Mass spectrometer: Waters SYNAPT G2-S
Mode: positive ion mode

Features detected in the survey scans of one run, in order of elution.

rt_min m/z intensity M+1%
10.67 173.108 2.1e2 -
10.67 214.114 2.0e2 -
10.67 311.146 1.9e2 -
10.67 240.234 1.7e2 -
10.73 271.188 8.3e2 -
10.73 605.400 7.1e2 -
10.73 187.095 5.3e2 -
10.73 139.098 4.8e2 -
10.73 280.097 4.6e2 -
10.73 329.231 4.3e2 -
10.73 846.766 3.4e2 -
10.73 284.331 2.1e2 -
10.73 249.109 2.0e2 -
10.73 349.193 2.0e2 -
10.73 312.217 1.7e2 -
10.80 827.707 4.3e2 -
10.80 273.094 3.9e2 -
10.80 130.159 3.8e2 -
10.80 329.196 3.3e2 -
10.80 794.720 3.3e2 -
10.80 291.157 3.1e2 -
10.80 295.152 2.9e2 -
10.80 152.108 2.7e2 -
10.80 139.123 2.6e2 -
10.80 191.119 2.3e2 -
10.80 247.132 1.6e2 -
10.86 799.672 8.8e2 -
10.86 701.642 7.2e2 -
10.86 847.756 6.8e2 -
10.86 185.115 6.7e2 -
10.86 125.071 6.0e2 -
10.86 239.089 5.6e2 -
10.86 247.165 5.6e2 -
10.86 229.105 4.2e2 -
10.86 310.202 4.1e2 -
10.86 579.924 4.0e2 -
10.86 195.123 3.3e2 -
10.86 789.685 3.1e2 -
10.86 293.207 3.0e2 -
10.86 221.164 2.4e2 -
